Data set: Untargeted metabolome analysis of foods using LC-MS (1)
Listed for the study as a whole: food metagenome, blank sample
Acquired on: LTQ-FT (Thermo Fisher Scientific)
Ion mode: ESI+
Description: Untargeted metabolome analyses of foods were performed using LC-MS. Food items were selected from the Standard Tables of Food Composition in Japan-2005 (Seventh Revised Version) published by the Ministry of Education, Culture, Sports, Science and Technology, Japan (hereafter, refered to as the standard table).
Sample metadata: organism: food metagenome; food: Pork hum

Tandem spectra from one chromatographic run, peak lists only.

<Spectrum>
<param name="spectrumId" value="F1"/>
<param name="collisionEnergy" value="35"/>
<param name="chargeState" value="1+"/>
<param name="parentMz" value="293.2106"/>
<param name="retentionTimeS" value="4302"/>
<mz>257.2016 275.2307</mz>
<intensity>7.4 100.0</intensity>
</Spectrum>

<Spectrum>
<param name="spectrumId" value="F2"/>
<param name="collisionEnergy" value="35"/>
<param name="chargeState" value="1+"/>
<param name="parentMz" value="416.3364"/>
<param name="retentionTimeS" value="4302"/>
<mz>144.9915 152.9941 156.9945 163.1022 219.0958 227.1350 237.0945 255.1116 269.3130 283.1895 335.3418 339.1531 357.1945 367.1747</mz>
<intensity>100.0 14.3 12.7 16.9 35.1 13.0 84.0 39.8 16.9 16.8 10.6 89.3 53.3 10.9</intensity>
</Spectrum>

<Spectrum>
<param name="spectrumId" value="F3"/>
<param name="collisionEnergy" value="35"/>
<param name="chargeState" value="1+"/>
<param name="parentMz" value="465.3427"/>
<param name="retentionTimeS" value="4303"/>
<mz>155.9876 209.9781 419.3622 447.2849</mz>
<intensity>50.4 3.5 40.7 100.0</intensity>
</Spectrum>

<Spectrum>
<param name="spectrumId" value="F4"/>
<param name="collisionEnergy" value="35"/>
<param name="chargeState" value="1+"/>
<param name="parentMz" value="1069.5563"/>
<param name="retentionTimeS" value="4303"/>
<mz>536.7875 697.7919 773.9886 971.1636</mz>
<intensity>100.0 22.3 32.5 42.7</intensity>
</Spectrum>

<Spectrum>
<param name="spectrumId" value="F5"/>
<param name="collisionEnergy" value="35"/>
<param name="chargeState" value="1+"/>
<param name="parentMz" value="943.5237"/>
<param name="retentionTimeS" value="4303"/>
<mz>875.0308 888.9691</mz>
<intensity>30.7 100.0</intensity>
</Spectrum>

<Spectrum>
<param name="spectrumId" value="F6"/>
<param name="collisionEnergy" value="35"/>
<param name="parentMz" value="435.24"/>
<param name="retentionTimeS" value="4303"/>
<mz>359.2710 417.2371</mz>
<intensity>16.9 100.0</intensity>
</Spectrum>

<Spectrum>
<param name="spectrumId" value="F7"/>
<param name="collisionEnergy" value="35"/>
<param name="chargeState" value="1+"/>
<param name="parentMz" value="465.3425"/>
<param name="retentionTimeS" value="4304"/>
<mz>156.0521 208.9480 226.9964 406.7867 419.4445 429.3889 447.3023</mz>
<intensity>55.3 3.5 4.6 3.1 38.2 3.0 100.0</intensity>
</Spectrum>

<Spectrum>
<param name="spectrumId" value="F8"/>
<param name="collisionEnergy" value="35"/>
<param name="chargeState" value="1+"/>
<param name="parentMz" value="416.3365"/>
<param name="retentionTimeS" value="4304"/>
<mz>144.9933 149.1562 169.0752 219.2277 226.1629 237.2112 255.1039 269.2657 283.0499 314.9452 339.1628 349.2251 357.1751 367.4347</mz>
<intensity>50.0 7.3 8.0 17.7 8.7 15.1 12.5 21.7 15.6 11.2 53.0 11.4 100.0 7.2</intensity>
</Spectrum>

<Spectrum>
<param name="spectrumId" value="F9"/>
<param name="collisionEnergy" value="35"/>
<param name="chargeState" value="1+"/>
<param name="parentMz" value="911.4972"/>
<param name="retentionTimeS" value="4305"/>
<mz>397.4448 446.2286 510.9545 537.3737 579.0452 648.0079 677.4066 773.6880 837.7861 875.3237</mz>
<intensity>51.2 19.0 33.0 37.2 33.7 13.8 100.0 11.5 33.7 9.4</intensity>
</Spectrum>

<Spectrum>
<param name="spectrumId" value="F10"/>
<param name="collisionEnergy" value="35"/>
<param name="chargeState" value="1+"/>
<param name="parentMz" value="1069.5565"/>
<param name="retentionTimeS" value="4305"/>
<mz>438.3278 782.4618 795.9260 824.4611 919.4576 932.4286 965.1359</mz>
<intensity>100.0 31.6 40.5 26.2 20.4 47.2 64.6</intensity>
</Spectrum>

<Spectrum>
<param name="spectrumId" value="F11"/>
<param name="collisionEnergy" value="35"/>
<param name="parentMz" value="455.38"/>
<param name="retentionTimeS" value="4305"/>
<mz>158.0767 378.4540 396.3767 437.4691</mz>
<intensity>4.0 27.9 100.0 5.0</intensity>
</Spectrum>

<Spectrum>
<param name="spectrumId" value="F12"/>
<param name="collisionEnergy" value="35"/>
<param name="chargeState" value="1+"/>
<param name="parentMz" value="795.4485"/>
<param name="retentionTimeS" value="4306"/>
<mz>381.3315 421.4094 439.3187 456.9328 579.4573 597.3604 615.0264 633.1260</mz>
<intensity>3.6 32.6 77.5 4.2 8.1 100.0 19.2 3.2</intensity>
</Spectrum>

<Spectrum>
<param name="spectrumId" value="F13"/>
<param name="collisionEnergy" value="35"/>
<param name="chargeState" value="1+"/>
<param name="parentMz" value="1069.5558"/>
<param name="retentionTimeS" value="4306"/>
<mz>518.5421 755.2950 955.4615 977.8112 1019.6216</mz>
<intensity>22.1 27.2 82.5 38.2 100.0</intensity>
</Spectrum>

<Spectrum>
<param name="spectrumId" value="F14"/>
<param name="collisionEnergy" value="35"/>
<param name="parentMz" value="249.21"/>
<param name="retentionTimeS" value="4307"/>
<mz>100.9158 116.8465 172.9442 175.1966 230.9828</mz>
<intensity>3.3 9.2 100.0 3.7 9.4</intensity>
</Spectrum>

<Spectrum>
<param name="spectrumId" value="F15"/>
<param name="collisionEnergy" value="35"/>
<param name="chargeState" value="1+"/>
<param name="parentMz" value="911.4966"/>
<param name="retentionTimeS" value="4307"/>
<mz>727.4914</mz>
<intensity>100.0</intensity>
</Spectrum>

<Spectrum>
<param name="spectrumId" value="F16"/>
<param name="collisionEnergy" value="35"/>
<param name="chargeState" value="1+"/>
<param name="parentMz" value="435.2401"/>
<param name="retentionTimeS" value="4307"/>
<mz>359.0667 417.3248</mz>
<intensity>13.3 100.0</intensity>
</Spectrum>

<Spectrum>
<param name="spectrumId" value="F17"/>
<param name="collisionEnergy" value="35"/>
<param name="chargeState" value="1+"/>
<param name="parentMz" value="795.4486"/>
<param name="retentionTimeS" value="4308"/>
<mz>381.3662 403.3500 421.3740 439.2836 457.1658 579.4058 597.2873 614.8486 615.4727 632.8541</mz>
<intensity>4.8 3.7 36.9 90.4 4.3 7.3 100.0 15.7 7.5 3.4</intensity>
</Spectrum>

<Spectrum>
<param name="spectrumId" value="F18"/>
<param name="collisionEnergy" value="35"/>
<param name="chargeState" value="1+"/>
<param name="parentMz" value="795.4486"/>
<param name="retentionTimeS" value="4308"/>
<mz>421.3224 422.3571 439.2651 440.3013 579.3707 597.3354 598.3962 615.0930 633.0500</mz>
<intensity>30.2 3.3 69.0 9.4 5.9 100.0 14.7 13.4 4.0</intensity>
</Spectrum>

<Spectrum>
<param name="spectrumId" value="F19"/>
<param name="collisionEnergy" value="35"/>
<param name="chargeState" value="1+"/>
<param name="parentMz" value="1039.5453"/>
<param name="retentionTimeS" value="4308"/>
<mz>530.4243 778.2056 826.2667</mz>
<intensity>61.6 27.9 100.0</intensity>
</Spectrum>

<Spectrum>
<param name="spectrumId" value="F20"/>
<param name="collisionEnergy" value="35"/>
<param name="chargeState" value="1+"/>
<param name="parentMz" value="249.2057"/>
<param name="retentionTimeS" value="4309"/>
<mz>172.9217 234.0106</mz>
<intensity>100.0 3.7</intensity>
</Spectrum>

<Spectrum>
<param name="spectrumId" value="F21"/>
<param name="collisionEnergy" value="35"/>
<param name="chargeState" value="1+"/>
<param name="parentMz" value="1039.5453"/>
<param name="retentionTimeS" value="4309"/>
<mz>576.2644 954.4712 980.6711 1017.1924 1018.9690</mz>
<intensity>7.2 28.6 25.9 100.0 22.0</intensity>
</Spectrum>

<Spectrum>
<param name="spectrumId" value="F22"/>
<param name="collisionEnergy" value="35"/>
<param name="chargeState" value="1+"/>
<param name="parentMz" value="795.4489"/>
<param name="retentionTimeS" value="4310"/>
<mz>403.4151 421.2719 439.2473 456.8253 579.4476 597.3318 614.9650</mz>
<intensity>3.3 31.9 66.8 3.4 6.4 100.0 20.4</intensity>
</Spectrum>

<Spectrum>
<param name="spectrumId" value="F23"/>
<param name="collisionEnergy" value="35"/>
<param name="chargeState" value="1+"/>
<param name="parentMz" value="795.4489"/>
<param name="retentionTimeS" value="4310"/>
<mz>421.3600 439.2592 440.3499 456.9600 597.3130 598.3926 614.9499 633.0621</mz>
<intensity>27.0 64.1 7.6 4.2 100.0 10.5 19.5 3.3</intensity>
</Spectrum>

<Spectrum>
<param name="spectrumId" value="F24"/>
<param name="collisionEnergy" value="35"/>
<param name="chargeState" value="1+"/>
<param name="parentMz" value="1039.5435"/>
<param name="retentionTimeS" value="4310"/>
<mz>387.9353 684.7501 942.2656 951.5491</mz>
<intensity>39.7 36.7 100.0 23.9</intensity>
</Spectrum>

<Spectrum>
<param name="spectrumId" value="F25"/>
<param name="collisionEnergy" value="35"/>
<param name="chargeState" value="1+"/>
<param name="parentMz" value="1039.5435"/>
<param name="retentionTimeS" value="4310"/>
<mz>599.8022 892.0150 996.3536 997.5818</mz>
<intensity>20.6 52.2 100.0 26.3</intensity>
</Spectrum>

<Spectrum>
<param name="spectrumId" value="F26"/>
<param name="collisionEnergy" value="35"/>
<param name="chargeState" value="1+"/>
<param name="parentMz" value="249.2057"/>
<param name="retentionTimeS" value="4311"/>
<mz>100.8768 116.9054 172.9917 174.9202 231.1546</mz>
<intensity>3.7 7.5 100.0 6.0 7.0</intensity>
</Spectrum>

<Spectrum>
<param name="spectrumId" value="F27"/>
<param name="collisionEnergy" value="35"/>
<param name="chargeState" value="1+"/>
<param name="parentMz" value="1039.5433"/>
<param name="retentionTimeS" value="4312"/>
<mz>600.2253 697.5795 731.6265 774.0677 779.2062 787.5420 805.2755 836.7510 869.5253 891.7325 981.2739 1006.7593 1020.7979</mz>
<intensity>15.4 17.9 16.7 45.0 15.4 31.6 33.0 24.8 16.8 19.4 21.9 100.0 16.7</intensity>
</Spectrum>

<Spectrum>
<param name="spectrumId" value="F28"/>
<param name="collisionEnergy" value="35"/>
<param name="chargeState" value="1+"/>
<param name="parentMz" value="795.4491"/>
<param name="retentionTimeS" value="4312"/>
<mz>321.0823 338.8093 421.2927 422.3000 439.2952 440.3058 597.3755 598.4038 614.9744 615.9780</mz>
<intensity>3.1 3.6 21.4 22.6 66.5 40.0 100.0 53.7 12.7 6.1</intensity>
</Spectrum>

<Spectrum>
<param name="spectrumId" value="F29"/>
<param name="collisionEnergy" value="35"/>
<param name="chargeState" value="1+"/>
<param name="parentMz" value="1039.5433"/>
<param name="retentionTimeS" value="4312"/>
<mz>543.9579 601.9342 878.6484 963.9563 1023.9403</mz>
<intensity>5.8 16.7 13.2 100.0 29.6</intensity>
</Spectrum>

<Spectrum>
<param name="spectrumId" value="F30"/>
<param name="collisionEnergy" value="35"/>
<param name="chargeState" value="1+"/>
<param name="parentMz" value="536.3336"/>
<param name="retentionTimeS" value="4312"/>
<mz>184.0271 500.4500 518.3959</mz>
<intensity>11.5 11.9 100.0</intensity>
</Spectrum>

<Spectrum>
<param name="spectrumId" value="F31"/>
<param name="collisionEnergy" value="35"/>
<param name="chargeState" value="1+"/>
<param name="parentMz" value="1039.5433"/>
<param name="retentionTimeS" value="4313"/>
<mz>585.7070 725.1585 729.3722 879.3483 904.1719 940.1321 1000.8491</mz>
<intensity>8.3 100.0 33.7 29.9 29.1 7.4 40.9</intensity>
</Spectrum>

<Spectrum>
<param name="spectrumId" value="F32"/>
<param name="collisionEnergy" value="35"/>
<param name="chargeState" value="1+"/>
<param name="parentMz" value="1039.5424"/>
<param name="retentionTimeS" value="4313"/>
<mz>288.2072 731.5911 862.2028 869.2946 1022.9017 1023.7632</mz>
<intensity>18.1 100.0 59.2 81.9 21.6 68.2</intensity>
</Spectrum>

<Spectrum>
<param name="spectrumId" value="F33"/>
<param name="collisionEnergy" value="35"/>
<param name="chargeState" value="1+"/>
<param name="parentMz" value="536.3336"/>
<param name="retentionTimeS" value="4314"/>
<mz>184.0347 500.4069 518.4882</mz>
<intensity>14.0 7.5 100.0</intensity>
</Spectrum>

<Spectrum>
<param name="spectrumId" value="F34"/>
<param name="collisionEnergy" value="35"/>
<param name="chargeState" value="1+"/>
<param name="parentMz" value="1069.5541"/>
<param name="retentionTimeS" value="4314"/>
<mz>649.2789 1051.5596</mz>
<intensity>12.7 100.0</intensity>
</Spectrum>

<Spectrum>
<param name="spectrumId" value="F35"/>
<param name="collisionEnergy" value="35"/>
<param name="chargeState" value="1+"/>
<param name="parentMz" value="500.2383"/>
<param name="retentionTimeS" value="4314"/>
<mz>289.2289 332.3172 339.3958 355.0596 387.1052 409.8859 411.1197 422.3174 454.0230 460.5063 465.4357 481.2859 482.4115 483.5573</mz>
<intensity>14.4 17.2 17.8 19.5 17.1 13.3 25.8 15.7 35.4 26.8 24.4 100.0 80.1 12.6</intensity>
</Spectrum>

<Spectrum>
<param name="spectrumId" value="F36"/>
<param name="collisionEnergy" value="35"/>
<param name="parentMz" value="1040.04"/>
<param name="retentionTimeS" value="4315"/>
<mz>549.0673 654.4359 709.5470 761.5782 803.4846 881.9178 952.6042 969.3763 982.5471 1015.7888</mz>
<intensity>5.8 6.9 25.9 36.6 22.8 16.6 33.1 4.8 27.4 100.0</intensity>
</Spectrum>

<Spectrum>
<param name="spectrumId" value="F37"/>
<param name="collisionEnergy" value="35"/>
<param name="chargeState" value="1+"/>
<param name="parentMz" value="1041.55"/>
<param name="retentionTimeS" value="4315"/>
<mz>679.7166 738.5248 758.4688 819.5656 933.4973 1023.5842 1027.2910</mz>
<intensity>37.8 19.9 65.3 100.0 30.9 46.7 70.5</intensity>
</Spectrum>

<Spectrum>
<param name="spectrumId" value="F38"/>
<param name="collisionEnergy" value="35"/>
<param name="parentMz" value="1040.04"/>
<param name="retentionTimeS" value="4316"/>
<mz>405.2746 438.2665 487.2059 512.0870 584.2418 605.4286 793.5028 878.6760 892.5100 967.5298 984.5753 986.1400 1003.9521 1009.0217</mz>
<intensity>42.8 25.5 100.0 29.2 17.5 35.4 62.8 47.2 30.6 24.4 80.3 57.1 23.6 32.6</intensity>
</Spectrum>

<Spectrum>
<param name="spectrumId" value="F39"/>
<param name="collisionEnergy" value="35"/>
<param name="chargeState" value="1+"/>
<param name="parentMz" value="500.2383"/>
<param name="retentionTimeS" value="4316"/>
<mz>235.2986 239.2802 269.1966 302.3731 309.3534 325.3874 329.0491 360.1617 376.1597 444.0960 473.3985 481.5247 482.3104 491.0943</mz>
<intensity>42.8 58.7 39.4 55.3 51.0 58.8 58.6 34.7 97.6 69.2 58.7 37.3 100.0 52.0</intensity>
</Spectrum>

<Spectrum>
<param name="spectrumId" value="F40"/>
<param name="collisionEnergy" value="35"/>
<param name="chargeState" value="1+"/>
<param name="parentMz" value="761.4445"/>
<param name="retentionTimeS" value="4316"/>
<mz>352.1101 423.3228 431.3074 481.6631 486.3602 559.6741 597.0016 643.5556 675.5109 682.5353 688.4827 700.5682 723.0178 743.6017</mz>
<intensity>17.5 32.8 68.5 23.5 20.1 70.2 62.5 100.0 40.0 31.6 16.2 73.6 67.3 40.0</intensity>
</Spectrum>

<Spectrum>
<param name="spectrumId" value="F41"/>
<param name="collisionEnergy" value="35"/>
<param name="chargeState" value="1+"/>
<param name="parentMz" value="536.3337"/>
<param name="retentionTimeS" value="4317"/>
<mz>184.0395 500.4783 518.4445</mz>
<intensity>9.4 5.9 100.0</intensity>
</Spectrum>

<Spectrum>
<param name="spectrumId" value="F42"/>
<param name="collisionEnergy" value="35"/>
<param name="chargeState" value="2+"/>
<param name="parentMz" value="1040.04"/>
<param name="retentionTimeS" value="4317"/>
<mz>1925.2927 1936.2152 1952.0587 1960.1541 1960.7894 1963.8966 1966.1624 1975.7618 1978.6351 1984.3097 1985.8978 1988.9103 1996.8468 1999.6888</mz>
<intensity>15.8 65.0 100.0 85.4 52.5 9.6 17.2 15.2 23.6 53.2 11.5 33.3 15.3 24.4</intensity>
</Spectrum>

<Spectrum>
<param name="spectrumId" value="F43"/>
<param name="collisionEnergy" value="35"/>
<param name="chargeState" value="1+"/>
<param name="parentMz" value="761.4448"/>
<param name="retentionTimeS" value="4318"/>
<mz>427.2780 482.2670 511.3171 647.3442 688.3271 705.1992 743.3052</mz>
<intensity>61.6 6.8 81.3 10.7 100.0 48.1 90.8</intensity>
</Spectrum>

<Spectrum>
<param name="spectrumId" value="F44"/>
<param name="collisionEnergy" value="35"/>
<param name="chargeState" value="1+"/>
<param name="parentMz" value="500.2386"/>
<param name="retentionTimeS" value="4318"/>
<mz>152.0415 183.1298 338.1954 351.0187 359.3922 386.1842 387.3041 415.0846 432.1417 454.4076 463.4683 464.2944 483.5574 491.1624</mz>
<intensity>11.9 18.7 24.0 15.2 22.4 30.5 31.3 12.3 13.7 67.0 47.9 21.5 12.2 100.0</intensity>
</Spectrum>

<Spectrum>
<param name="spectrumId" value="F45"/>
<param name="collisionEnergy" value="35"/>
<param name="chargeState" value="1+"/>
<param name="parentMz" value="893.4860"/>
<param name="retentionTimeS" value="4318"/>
<mz>505.3802 617.2942 790.6140 811.5148 850.4401 856.8588 875.6474 876.6368</mz>
<intensity>100.0 62.5 62.9 31.1 36.3 53.3 10.2 39.8</intensity>
</Spectrum>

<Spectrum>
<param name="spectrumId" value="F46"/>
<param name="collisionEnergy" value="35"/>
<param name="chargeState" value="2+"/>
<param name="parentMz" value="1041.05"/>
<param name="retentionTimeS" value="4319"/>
<mz>1910.7703 1936.1788 1939.9358 1953.9620 1958.3534 1961.6160 1966.6843 1967.8752 1977.1598 1982.2562 1983.2526 1984.9149 1989.4337 1999.0935</mz>
<intensity>100.0 76.4 39.7 14.8 49.0 12.2 9.9 17.2 14.5 32.3 18.1 19.2 23.5 40.7</intensity>
</Spectrum>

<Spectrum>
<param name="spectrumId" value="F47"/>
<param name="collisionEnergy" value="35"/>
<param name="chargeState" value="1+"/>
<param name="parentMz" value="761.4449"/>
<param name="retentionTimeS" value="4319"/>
<mz>346.3591 394.2297 484.9457 588.2906 594.4445 681.5238 700.2889 707.3697 716.5828</mz>
<intensity>54.0 55.8 13.9 58.1 89.3 23.5 100.0 13.9 83.6</intensity>
</Spectrum>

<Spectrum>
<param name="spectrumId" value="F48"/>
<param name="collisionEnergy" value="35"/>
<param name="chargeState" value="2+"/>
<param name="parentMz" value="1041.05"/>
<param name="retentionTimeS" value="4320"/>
<mz>1819.5618 1930.7467 1944.5730 1946.5070 1949.0450 1958.8851 1962.5554 1963.2040 1972.7645 1980.3575 1988.3459 1994.3539 1998.0880 1999.0328</mz>
<intensity>22.1 35.0 56.0 11.4 13.3 11.7 15.4 70.4 11.9 15.8 100.0 52.6 23.3 21.0</intensity>
</Spectrum>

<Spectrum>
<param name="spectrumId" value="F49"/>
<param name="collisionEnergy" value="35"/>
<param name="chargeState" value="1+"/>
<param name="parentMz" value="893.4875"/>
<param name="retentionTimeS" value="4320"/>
<mz>347.7853 484.1848 490.7137 765.8082</mz>
<intensity>42.3 86.4 100.0 42.3</intensity>
</Spectrum>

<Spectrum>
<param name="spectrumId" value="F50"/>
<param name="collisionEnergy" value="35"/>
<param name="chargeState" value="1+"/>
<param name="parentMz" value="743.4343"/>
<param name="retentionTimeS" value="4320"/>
<mz>423.3122 585.3497 599.2476 623.4977 646.7993 663.8702 685.8116 717.8281 725.2803</mz>
<intensity>16.7 10.2 100.0 8.0 6.5 9.0 9.0 12.8 31.7</intensity>
</Spectrum>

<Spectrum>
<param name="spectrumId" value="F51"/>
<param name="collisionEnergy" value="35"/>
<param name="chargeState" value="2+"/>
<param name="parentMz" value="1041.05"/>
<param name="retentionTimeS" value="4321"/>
<mz>1902.9086 1922.8676 1929.7323 1934.7717 1939.5231 1940.2390 1960.1713 1965.4679 1968.6730 1983.3502 1986.6179 1991.3649 1993.4093 1994.9812</mz>
<intensity>9.4 14.4 12.2 21.5 8.6 11.7 29.2 10.5 80.2 65.2 10.3 100.0 10.2 13.9</intensity>
</Spectrum>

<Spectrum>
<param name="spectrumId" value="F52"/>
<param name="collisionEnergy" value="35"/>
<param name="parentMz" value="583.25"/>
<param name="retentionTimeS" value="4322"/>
<mz>251.2174 283.2117 343.1966 344.1963 417.3965 523.3452 555.3598 565.4008 566.3599 567.4030 568.3329 569.4561</mz>
<intensity>4.6 7.2 100.0 11.2 3.6 5.3 5.8 15.9 34.4 3.7 16.3 4.0</intensity>
</Spectrum>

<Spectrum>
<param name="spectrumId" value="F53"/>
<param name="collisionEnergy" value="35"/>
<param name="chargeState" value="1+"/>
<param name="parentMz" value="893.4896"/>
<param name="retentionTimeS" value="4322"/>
<mz>804.6906 839.9807</mz>
<intensity>31.2 100.0</intensity>
</Spectrum>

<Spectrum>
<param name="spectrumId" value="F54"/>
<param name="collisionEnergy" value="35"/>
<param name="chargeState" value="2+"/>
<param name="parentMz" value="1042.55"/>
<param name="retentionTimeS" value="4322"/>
<mz>1867.8942 1890.5500 1921.9781 1939.8781 1945.0090 1963.1215 1975.5018 1977.2789 1979.6776 1982.0197 1983.7438 1985.8821 1986.4895 1996.8875</mz>
<intensity>21.4 15.4 100.0 16.4 16.0 38.9 15.0 85.8 27.2 28.9 15.7 20.4 41.5 66.6</intensity>
</Spectrum>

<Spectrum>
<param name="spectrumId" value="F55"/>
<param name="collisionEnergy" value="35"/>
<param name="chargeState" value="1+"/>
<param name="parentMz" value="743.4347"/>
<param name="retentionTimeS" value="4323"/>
<mz>289.8586 338.6619 405.6672 423.4427 445.7186 560.9455 567.0749 581.1600 591.4839 599.2753 603.7770 647.7311 665.6949 724.7446</mz>
<intensity>10.9 19.5 45.6 36.9 19.4 12.4 26.5 18.3 11.0 100.0 16.1 20.1 17.1 13.6</intensity>
</Spectrum>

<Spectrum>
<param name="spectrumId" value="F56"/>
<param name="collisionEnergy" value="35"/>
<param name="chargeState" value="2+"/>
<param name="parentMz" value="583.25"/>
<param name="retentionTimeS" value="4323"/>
<mz>251.2771 283.2038 343.2060 344.2031 416.3726 523.3950 555.4770 565.3431 566.4412 567.3812 568.3863</mz>
<intensity>4.5 5.6 100.0 17.0 3.8 4.3 6.4 20.0 36.3 6.9 21.2</intensity>
</Spectrum>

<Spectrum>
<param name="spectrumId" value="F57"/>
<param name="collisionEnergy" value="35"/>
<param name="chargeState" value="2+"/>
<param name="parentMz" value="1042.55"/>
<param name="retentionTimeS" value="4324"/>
<mz>1863.3552 1872.9454 1881.5823 1927.6067 1935.9974 1946.1487 1962.8158 1964.5696 1971.5481 1974.3856 1975.2053 1978.9930 1988.9564 1994.2805</mz>
<intensity>3.9 9.0 4.2 10.0 6.9 100.0 10.8 3.9 5.7 9.7 9.1 20.4 5.5 5.8</intensity>
</Spectrum>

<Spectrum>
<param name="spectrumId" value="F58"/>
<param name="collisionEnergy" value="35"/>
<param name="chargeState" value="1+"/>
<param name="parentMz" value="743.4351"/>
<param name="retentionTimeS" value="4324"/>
<mz>279.8301 404.4203 488.2316 522.8814 581.4417 599.3588 685.7039 725.3651</mz>
<intensity>4.0 20.0 10.6 20.2 6.8 100.0 6.5 64.7</intensity>
</Spectrum>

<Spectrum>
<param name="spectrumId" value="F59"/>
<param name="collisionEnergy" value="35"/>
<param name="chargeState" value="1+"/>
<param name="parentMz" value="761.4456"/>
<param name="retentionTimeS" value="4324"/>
<mz>216.2563 391.2521 566.2021 589.8896 604.3208 614.1411 744.5309</mz>
<intensity>37.0 27.0 81.1 46.4 22.8 18.7 100.0</intensity>
</Spectrum>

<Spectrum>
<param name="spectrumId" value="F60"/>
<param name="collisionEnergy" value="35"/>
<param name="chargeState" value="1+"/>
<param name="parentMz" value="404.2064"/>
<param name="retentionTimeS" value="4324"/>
<mz>387.1931</mz>
<intensity>100.0</intensity>
</Spectrum>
